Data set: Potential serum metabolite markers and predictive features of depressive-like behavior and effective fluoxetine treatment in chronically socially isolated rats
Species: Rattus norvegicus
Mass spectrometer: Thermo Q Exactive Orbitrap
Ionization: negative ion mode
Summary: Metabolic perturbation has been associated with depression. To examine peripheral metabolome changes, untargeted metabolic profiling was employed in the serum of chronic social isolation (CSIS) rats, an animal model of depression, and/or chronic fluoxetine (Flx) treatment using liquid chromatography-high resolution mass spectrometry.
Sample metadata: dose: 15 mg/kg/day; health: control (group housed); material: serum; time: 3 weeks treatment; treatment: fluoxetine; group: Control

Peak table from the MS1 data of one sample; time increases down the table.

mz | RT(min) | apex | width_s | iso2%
278.0993 | 2.99 | 4.8e4 | 13 | -
218.0674 | 2.99 | 4.5e4 | 20 | -
294.1380 | 2.99 | 4.3e4 | 16 | -
166.0100 | 2.99 | 4.0e4 | 20 | -
136.8642 | 2.99 | 3.4e4 | 40 | -
164.0519 | 3.04 | 2.8e5 | 13 | -
363.1661 | 3.04 | 1.9e5 | 13 | -
364.9971 | 3.04 | 1.7e5 | 16 | -
190.0729 | 3.04 | 1.6e5 | 13 | -
254.0493 | 3.04 | 1.5e5 | 13 | -
237.0441 | 3.04 | 8.5e4 | 16 | -
134.8663 | 3.04 | 7.8e4 | 36 | -
199.0731 | 3.04 | 7.6e4 | 10 | -
136.9925 | 3.04 | 7.3e4 | 10 | -
228.9847 | 3.04 | 6.8e4 | 16 | -
412.1169 | 3.04 | 4.4e4 | 26 | -
144.0465 | 3.04 | 4.1e4 | 16 | -
305.1240 | 3.04 | 3.3e4 | 23 | -
191.0318 | 3.04 | 3.3e4 | 20 | -
235.0825 | 3.04 | 2.6e4 | 13 | -
331.0127 | 3.04 | 2.3e4 | 22 | -
333.1192 | 3.04 | 1.7e4 | 23 | -
122.0009 | 3.04 | 1.3e4 | 49 | -
197.0132 | 3.09 | 2.5e5 | 16 | 6
173.0100 | 3.09 | 1.3e5 | 19 | -
201.0887 | 3.09 | 1.0e5 | 16 | -
486.0165 | 3.09 | 7.1e4 | 13 | -
240.0337 | 3.09 | 7.0e4 | 16 | -
335.1709 | 3.09 | 3.0e4 | 16 | -
99.9267 | 3.09 | 2.7e4 | 29 | -
231.0878 | 3.09 | 1.9e4 | 26 | -
414.0959 | 3.15 | 1.3e5 | 16 | -
230.0130 | 3.15 | 7.1e4 | 13 | -
248.0776 | 3.15 | 4.8e4 | 26 | -
275.0232 | 3.15 | 4.4e4 | 13 | -
416.0924 | 3.15 | 3.8e4 | 16 | -
431.2103 | 3.15 | 2.9e4 | 19 | -
257.0128 | 3.15 | 2.7e4 | 19 | -
270.0597 | 3.15 | 2.4e4 | 19 | -
111.0101 | 3.15 | 2.1e4 | 22 | -
129.0569 | 3.20 | 5.3e5 | 10 | -
217.0528 | 3.20 | 4.8e5 | 26 | -
228.0341 | 3.20 | 2.0e5 | 16 | -
115.9220 | 3.20 | 1.4e5 | 23 | -
110.9593 | 3.20 | 1.4e5 | 16 | -
247.0084 | 3.20 | 1.3e5 | 29 | -
133.9930 | 3.20 | 7.4e4 | 16 | -
155.0128 | 3.20 | 7.0e4 | 19 | -
247.0630 | 3.20 | 6.7e4 | 13 | -
239.0773 | 3.20 | 6.4e4 | 19 | -
199.8057 | 3.20 | 5.7e4 | 13 | -
261.0879 | 3.20 | 3.5e4 | 13 | -
247.0167 | 3.20 | 3.0e4 | 19 | -
225.0619 | 3.20 | 2.9e4 | 62 | -
110.0261 | 3.20 | 1.6e4 | 13 | -
233.1549 | 3.20 | 1.3e4 | 16 | -
206.0463 | 3.26 | 3.8e5 | 16 | -
112.9729 | 3.26 | 8.4e4 | 16 | -
157.0121 | 3.26 | 2.2e4 | 16 | -
619.1698 | 3.26 | 2.0e4 | 13 | -
487.1217 | 3.26 | 1.7e4 | 13 | -
360.0936 | 3.31 | 1.7e5 | 13 | -
595.2033 | 3.31 | 1.7e5 | 13 | -
417.1402 | 3.31 | 5.6e4 | 13 | -
333.0746 | 3.36 | 9.1e4 | 13 | -
182.0315 | 3.36 | 2.5e4 | 19 | -
152.0125 | 3.47 | 5.1e5 | 16 | -
116.9085 | 3.47 | 4.3e5 | 26 | -
164.0363 | 3.47 | 4.2e5 | 13 | -
205.0360 | 3.47 | 3.8e5 | 16 | -
226.0186 | 3.47 | 3.4e5 | 13 | -
200.0573 | 3.47 | 3.4e5 | 16 | -
323.1168 | 3.47 | 2.9e5 | 22 | -
119.0317 | 3.47 | 2.9e5 | 16 | -
246.0159 | 3.47 | 2.9e5 | 45 | -
174.0780 | 3.47 | 2.8e5 | 13 | -
87.0063 | 3.47 | 2.8e5 | 9 | -
229.0391 | 3.47 | 2.7e5 | 13 | -
258.0616 | 3.47 | 2.7e5 | 16 | -
343.1396 | 3.47 | 2.6e5 | 10 | -
133.0154 | 3.47 | 2.6e5 | 16 | -
373.1504 | 3.47 | 2.5e5 | 13 | -
245.1141 | 3.47 | 2.0e5 | 13 | -
177.0776 | 3.47 | 1.9e5 | 19 | -
203.0025 | 3.47 | 1.6e5 | 32 | -
89.0342 | 3.47 | 1.5e5 | 22 | -
189.0775 | 3.47 | 1.1e5 | 22 | -
221.0122 | 3.47 | 1.1e5 | 16 | -
293.1761 | 3.47 | 1.1e5 | 19 | -
231.9321 | 3.47 | 1.0e5 | 26 | -
138.0572 | 3.47 | 1.0e5 | 19 | -
885.5508 | 3.47 | 1.0e5 | 16 | -
175.0620 | 3.47 | 9.9e4 | 26 | -
201.0889 | 3.47 | 9.4e4 | 13 | -
85.0299 | 3.47 | 8.7e4 | 22 | -
427.1969 | 3.47 | 7.5e4 | 22 | -
181.0151 | 3.47 | 6.6e4 | 10 | -
128.9343 | 3.52 | 5.5e5 | 19 | -
178.0517 | 3.52 | 4.9e5 | 13 | -
621.4013 | 3.52 | 4.9e5 | 16 | -
